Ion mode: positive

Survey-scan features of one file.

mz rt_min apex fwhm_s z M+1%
302.888 15.25 2.0e1 5 - -
115.970 15.26 2.7e1 5 - -
706.719 15.26 2.7e1 3 - -
632.612 15.26 8.0e1 3 - -
498.513 15.26 7.7e1 8 - -
484.497 15.26 6.6e1 3 - -
145.957 15.26 5.0e1 7 - -
101.018 15.26 3.5e1 5 - -
520.495 15.27 1.0e2 11 - -
758.555 15.27 3.0e1 8 - -
103.958 15.28 2.3e1 3 - -
533.480 15.29 4.2e1 3 - -
466.459 15.29 2.9e1 5 - -
544.507 15.30 5.6e1 4 - -
523.512 15.31 6.8e1 4 - -
468.460 15.31 5.7e1 8 - -
100.015 15.31 6.4e1 28 - -
644.615 15.31 6.0e1 5 - -
547.501 15.31 4.6e1 5 - -
158.969 15.32 3.9e1 14 - -
603.626 15.32 3.7e1 5 - -
110.524 15.32 1.3e1 3 - -
551.539 15.33 8.0e1 6 - -
581.582 15.33 6.3e1 4 - -
704.691 15.33 4.2e1 3 - -
636.653 15.34 9.8e1 7 - -
690.657 15.34 3.9e1 5 - -
698.671 15.34 3.6e1 6 - -
101.009 15.34 3.1e1 3 - -
113.965 15.34 2.2e1 6 - -
565.549 15.35 7.9e1 3 - -
535.518 15.35 6.3e1 6 - -
101.507 15.36 3.5e1 8 - -
569.547 15.36 2.9e1 4 - -
241.899 15.36 2.2e1 3 - -
634.641 15.36 9.6e1 2 - -
141.962 15.36 8.9e1 3 - -
649.648 15.37 5.2e1 7 - -
102.088 15.37 1.9e1 4 - -
140.999 15.38 7.9e1 6 - -
413.297 15.38 3.6e1 5 - -
779.556 15.38 2.7e1 4 - -
579.565 15.39 8.0e1 4 - -
553.557 15.40 6.6e1 4 - -
284.918 15.40 3.5e1 9 - -
694.685 15.40 3.3e1 3 - -
523.516 15.41 5.5e1 4 - -
546.517 15.42 9.0e1 4 - -
631.602 15.42 4.9e1 4 - -
657.615 15.42 2.8e1 5 - -
187.998 15.42 1.9e1 4 - -
680.688 15.42 5.0e1 3 - -
708.725 15.42 3.6e1 2 - -
383.284 15.43 5.4e1 6 - -
456.472 15.43 3.6e1 6 - -
101.013 15.43 3.4e1 4 - -
599.514 15.43 2.2e1 5 - -
646.645 15.44 9.7e1 4 - -
512.530 15.44 9.7e1 5 - -
652.665 15.44 7.6e1 6 - -
569.574 15.44 4.7e1 5 - -
530.479 15.44 3.8e1 6 - -
494.830 15.44 2.7e1 4 - -
145.951 15.45 4.0e1 4 - -
313.908 15.45 2.8e1 4 - -
605.582 15.46 6.8e1 7 - -
614.576 15.47 7.9e1 4 - -
537.528 15.47 7.7e1 9 - -
644.617 15.47 7.6e1 4 - -
482.482 15.47 7.7e1 3 - -
674.671 15.47 6.7e1 5 - -
690.700 15.47 5.5e1 8 - -
496.493 15.48 9.6e1 13 - -
666.699 15.48 6.2e1 4 - -
679.704 15.48 4.1e1 8 - -
630.602 15.49 1.0e2 8 - -
535.515 15.49 7.1e1 5 - -
598.519 15.49 5.2e1 7 - -
719.756 15.49 2.2e1 5 - -
139.994 15.50 9.8e1 8 - -
565.553 15.50 9.2e1 4 - -
603.576 15.50 6.8e1 5 - -
480.446 15.50 5.6e1 5 - -
443.342 15.50 2.6e1 4 - -
577.569 15.51 8.2e1 3 - -
595.597 15.51 6.7e1 4 - -
142.994 15.52 4.3e1 4 - -
686.683 15.53 5.7e1 3 - -
645.616 15.53 4.5e1 6 - -
146.985 15.53 4.5e1 6 - -
624.713 15.53 4.1e1 5 - -
643.633 15.53 3.5e1 5 - -
720.730 15.53 3.3e1 4 - -
226.949 15.53 2.7e1 6 - -
738.683 15.53 2.3e1 5 - -
112.522 15.53 9.3e1 3 - -
575.549 15.53 7.7e1 4 - -
700.723 15.53 3.9e1 6 - -
102.082 15.53 1.9e1 3 - -
506.480 15.54 7.5e1 16 - -
110.023 15.54 7.1e1 15 - -
642.608 15.54 5.9e1 7 - -
714.688 15.54 5.2e1 4 - -
673.676 15.54 3.5e1 4 - -
760.775 15.54 1.7e1 5 - -
468.467 15.55 5.2e1 8 - -
143.964 15.56 1.0e2 4 - -
498.511 15.56 9.9e1 5 - -
144.984 15.57 8.3e1 3 - -
701.673 15.57 3.7e1 4 - -
478.423 15.57 2.3e1 4 - -
567.587 15.58 8.9e1 3 - -
644.626 15.58 8.7e1 3 - -
112.520 15.58 7.1e1 26 - -
676.659 15.58 7.1e1 5 - -
100.017 15.58 4.5e1 3 - -
551.541 15.58 8.9e1 5 - -
690.710 15.58 7.9e1 4 - -
684.678 15.58 4.8e1 6 - -
101.513 15.58 2.9e1 7 - -
563.540 15.59 7.4e1 10 - -
532.493 15.60 8.7e1 5 - -
688.673 15.60 6.4e1 3 - -
525.523 15.61 6.7e1 4 - -
385.357 15.61 5.8e1 4 - -
674.663 15.62 8.7e1 7 - -
141.962 15.62 6.8e1 4 - -
519.486 15.62 3.8e1 5 - -
591.576 15.63 9.5e1 8 - -
407.321 15.63 9.3e1 5 - -
600.558 15.63 8.7e1 5 - -
145.957 15.63 3.9e1 6 - -
101.510 15.64 2.2e1 5 - -
223.992 15.64 9.7e1 9 - -
660.645 15.64 8.6e1 4 - -
143.962 15.64 8.5e1 5 - -
100.015 15.64 4.2e1 4 - -
629.591 15.64 4.1e1 9 - -
494.479 15.65 8.3e1 15 - -
555.572 15.65 8.0e1 5 - -
480.476 15.65 5.6e1 4 - -
638.652 15.66 9.9e1 5 - -
484.494 15.67 6.0e1 3 - -
643.600 15.67 4.9e1 6 - -
456.467 15.67 3.2e1 5 - -
579.569 15.68 9.3e1 3 - -
605.601 15.68 7.8e1 3 - -
514.536 15.68 5.9e1 5 - -
561.518 15.68 5.6e1 3 - -
779.699 15.68 1.4e1 4 - -
385.346 15.69 7.0e1 4 - -
541.546 15.69 6.4e1 3 - -
635.633 15.69 7.8e1 5 - -
583.577 15.70 5.9e1 3 - -
678.706 15.71 8.3e1 5 - -
619.595 15.71 8.2e1 3 - -
555.563 15.71 6.5e1 4 - -
572.515 15.71 6.5e1 5 - -
226.958 15.71 4.5e1 7 - -
142.996 15.71 2.7e1 6 - -
102.088 15.71 2.6e1 4 - -
598.604 15.72 8.9e1 3 - -
495.471 15.72 3.7e1 3 - -
617.589 15.73 8.7e1 5 - -
525.522 15.73 6.9e1 7 - -
722.721 15.73 3.3e1 4 - -
509.496 15.75 5.1e1 4 - -
100.015 15.75 3.0e1 9 - -
738.628 15.75 1.6e1 3 - -
186.990 15.75 9.1e1 5 - -
113.020 15.75 7.2e1 12 - -
492.459 15.75 5.9e1 6 - -
740.724 15.75 3.0e1 4 - -
721.751 15.75 2.2e1 8 - -
658.637 15.76 8.6e1 3 - -
139.994 15.76 6.3e1 5 - -
226.951 15.76 4.5e1 4 - -
589.563 15.77 8.9e1 6 - -
603.590 15.77 8.6e1 3 - -
600.561 15.78 1.0e2 4 - -
700.674 15.78 6.6e1 7 - -
599.592 15.78 4.0e1 5 - -
586.548 15.79 9.7e1 6 - -
597.614 15.79 6.4e1 6 - -
518.478 15.79 5.9e1 4 - -
140.994 15.79 5.5e1 8 - -
144.989 15.80 9.0e1 13 - -
521.487 15.80 5.2e1 4 - -
142.990 15.80 2.9e1 6 - -
573.511 15.80 4.5e1 4 - -
397.220 15.80 2.0e1 5 - -
623.652 15.81 8.8e1 6 - -
506.478 15.81 8.3e1 5 - -
223.993 15.81 7.5e1 11 - -
670.611 15.81 6.4e1 5 - -
702.710 15.81 5.6e1 5 - -
110.020 15.81 5.2e1 6 - -
513.520 15.81 4.3e1 4 - -
628.581 15.82 8.1e1 5 - -
186.984 15.82 8.1e1 12 - -
544.493 15.82 5.4e1 6 - -
103.956 15.82 2.7e1 4 - -
532.476 15.83 7.0e1 4 - -
494.464 15.83 5.9e1 3 - -
659.628 15.83 5.5e1 4 - -
504.462 15.83 4.5e1 5 - -
531.470 15.83 4.1e1 2 - -
466.431 15.83 3.0e1 4 - -
481.456 15.83 2.7e1 5 - -
705.697 15.83 1.8e1 4 - -
612.620 15.84 8.4e1 8 - -
675.640 15.84 4.2e1 5 - -
143.967 15.85 7.8e1 10 - -
558.508 15.85 5.7e1 3 - -
653.676 15.85 4.9e1 4 - -
553.566 15.86 1.0e2 12 - -
537.525 15.86 7.8e1 6 - -
549.527 15.86 7.8e1 4 - -
141.969 15.86 8.7e1 11 - -
746.750 15.86 3.8e1 4 - -
732.739 15.87 3.6e1 4 - -
525.533 15.88 7.8e1 4 - -
498.511 15.89 8.6e1 9 - -
506.476 15.89 6.3e1 3 - -
679.704 15.89 5.0e1 4 - -
728.700 15.89 4.3e1 6 - -
681.709 15.89 4.2e1 3 - -
619.593 15.90 9.0e1 5 - -
633.613 15.90 8.5e1 4 - -
706.715 15.90 6.4e1 4 - -
669.640 15.90 3.8e1 6 - -
572.535 15.91 7.2e1 5 - -
468.461 15.91 4.2e1 4 - -
517.434 15.91 2.7e1 6 - -
589.569 15.92 7.3e1 3 - -
518.476 15.92 6.3e1 8 - -
480.460 15.92 5.0e1 4 - -
110.022 15.92 5.0e1 15 - -
539.548 15.93 9.5e1 5 - -
628.579 15.93 8.7e1 4 - -
182.977 15.93 7.9e1 4 - -
100.014 15.93 2.6e1 5 - -
113.018 15.94 3.9e1 17 - -
600.565 15.95 9.3e1 3 - -
642.598 15.95 8.0e1 9 - -
544.503 15.95 5.8e1 4 - -
693.704 15.95 3.5e1 3 - -
504.450 15.96 3.1e1 3 - -
744.718 15.97 3.6e1 5 - -
742.749 15.97 2.9e1 5 - -
284.300 15.97 9.2e1 6 - -
640.631 15.97 8.4e1 4 - -
520.488 15.98 9.5e1 3 - -
623.627 15.98 8.8e1 8 - -
698.635 15.98 3.4e1 4 - -
483.476 15.98 3.2e1 7 - -
629.580 16.00 5.8e1 5 - -
665.672 16.00 5.1e1 5 - -
399.313 16.00 3.8e1 4 - -
621.624 16.01 1.0e2 5 - -
772.799 16.01 2.2e1 6 - -
520.497 16.02 1.0e2 3 - -
688.670 16.02 9.5e1 12 - -
577.558 16.02 9.2e1 4 - -
600.540 16.02 8.0e1 3 - -
482.480 16.02 7.4e1 6 - -
700.659 16.02 5.2e1 3 - -
141.001 16.02 4.5e1 5 - -
519.469 16.02 3.5e1 4 - -
733.745 16.02 2.7e1 5 - -
521.479 16.03 4.1e1 4 - -
170.102 16.03 1.5e1 2 - -
158.969 16.05 5.7e1 11 - -
498.882 16.05 2.6e1 6 - -
143.964 16.06 6.1e1 3 - -
484.495 16.06 6.1e1 3 - -
186.986 16.06 5.9e1 13 - -
653.650 16.06 5.6e1 5 - -
533.480 16.07 4.8e1 3 - -
511.513 16.07 4.4e1 3 - -
556.574 16.08 8.4e1 4 - -
707.674 16.08 2.7e1 5 - -
102.093 16.08 2.5e1 5 - -
539.548 16.09 9.1e1 7 - -
704.711 16.09 6.9e1 4 - -
111.521 16.09 5.1e1 6 - -
728.687 16.09 3.4e1 6 - -
785.748 16.09 2.5e1 4 - -
549.536 16.10 7.3e1 4 - -
492.461 16.10 4.6e1 5 - -
710.677 16.10 3.9e1 4 - -
516.442 16.10 2.6e1 5 - -
729.695 16.11 2.8e1 5 - -
546.483 16.12 5.5e1 2 - -
384.358 16.12 4.5e1 5 - -
525.532 16.13 6.9e1 7 - -
634.893 16.13 2.6e1 5 - -
686.679 16.13 8.4e1 5 - -
670.646 16.13 7.6e1 6 - -
182.978 16.13 6.2e1 12 - -
651.656 16.13 6.0e1 4 - -
146.982 16.13 4.4e1 5 - -
613.508 16.14 2.8e1 4 - -
583.602 16.15 8.5e1 5 - -
407.307 16.15 2.5e1 3 - -
143.965 16.16 5.9e1 12 - -
520.489 16.17 8.5e1 6 - -
337.326 16.18 4.6e1 3 - -
103.959 16.18 2.4e1 9 - -
144.987 16.19 1.0e2 23 - -
430.914 16.19 5.6e1 5 - -
626.557 16.19 5.1e1 4 - -
629.588 16.19 6.6e1 5 - -
643.611 16.19 6.4e1 11 - -
673.645 16.19 5.4e1 6 - -
689.679 16.19 4.8e1 4 - -
509.475 16.19 3.5e1 5 - -
566.861 16.19 3.1e1 3 - -
560.519 16.21 1.0e2 8 - -
656.616 16.21 9.2e1 5 - -
158.967 16.21 8.3e1 10 - -
770.836 16.21 5.1e1 2 - -
687.657 16.21 3.8e1 5 - -
145.967 16.21 3.0e1 4 - -
477.413 16.21 1.8e1 4 - -
682.598 16.22 2.5e1 5 - -
642.612 16.23 8.2e1 5 - -
496.484 16.23 6.8e1 5 - -
700.667 16.23 5.1e1 4 - -
111.521 16.23 5.1e1 3 - -
690.689 16.24 9.7e1 3 - -
551.536 16.24 9.0e1 5 - -
553.541 16.24 7.7e1 7 - -
663.687 16.24 7.2e1 3 - -
521.487 16.24 5.7e1 6 - -
706.692 16.24 5.2e1 5 - -
486.498 16.24 4.3e1 4 - -
573.488 16.24 4.1e1 3 - -
570.578 16.25 8.4e1 3 - -
645.622 16.25 7.0e1 9 - -
612.610 16.26 7.4e1 4 - -
466.440 16.26 3.8e1 4 - -
746.746 16.26 2.9e1 5 - -
569.596 16.27 9.4e1 3 - -
146.988 16.27 6.0e1 8 - -
519.479 16.27 4.2e1 8 - -
577.550 16.28 8.7e1 3 - -
591.556 16.28 7.9e1 5 - -
563.541 16.29 8.7e1 5 - -
722.699 16.29 3.4e1 3 - -
719.683 16.29 3.3e1 3 - -
838.858 16.29 2.0e1 6 - -
492.465 16.30 4.5e1 3 - -
605.572 16.30 9.4e1 5 - -
141.966 16.30 5.9e1 11 - -
139.995 16.31 3.7e1 6 - -
430.917 16.32 7.4e1 5 - -
506.471 16.32 5.8e1 2 - -
746.731 16.32 3.7e1 5 - -
734.799 16.33 3.8e1 3 - -
110.018 16.33 2.7e1 8 - -
115.088 16.33 2.6e1 5 - -
355.277 16.33 2.6e1 3 - -
136.022 16.33 1.8e1 4 - -
508.494 16.34 8.6e1 4 - -
688.680 16.34 8.6e1 5 - -
686.675 16.34 8.0e1 4 - -
601.550 16.34 6.4e1 5 - -
111.524 16.34 3.1e1 4 - -
338.339 16.34 3.0e1 5 - -
490.447 16.34 2.4e1 4 - -
563.531 16.35 9.5e1 2 - -
510.511 16.35 9.3e1 4 - -
672.641 16.35 8.6e1 3 - -
730.741 16.35 3.9e1 5 - -
129.989 16.35 3.0e1 8 - -
609.605 16.35 1.0e2 10 - -
512.528 16.35 9.1e1 4 - -
539.538 16.35 8.3e1 7 - -
146.983 16.35 5.5e1 4 - -
413.281 16.35 4.4e1 4 - -
518.470 16.36 5.2e1 4 - -
513.521 16.36 4.2e1 6 - -
671.624 16.36 3.3e1 5 - -
553.559 16.37 9.4e1 4 - -
677.671 16.37 6.4e1 8 - -
103.959 16.38 2.6e1 11 - -
567.569 16.39 9.9e1 10 - -
560.517 16.39 9.5e1 6 - -
574.549 16.40 9.9e1 5 - -
496.490 16.40 8.9e1 3 - -
158.971 16.40 7.4e1 3 - -
484.503 16.40 5.7e1 6 - -
1199.747 16.41 4.9e1 4 - -
605.587 16.41 9.7e1 7 - -
614.579 16.41 8.7e1 13 - -
626.587 16.41 7.4e1 4 - -
742.723 16.41 4.2e1 5 - -
710.666 16.42 5.1e1 5 - -
610.160 16.43 3.2e1 5 - -
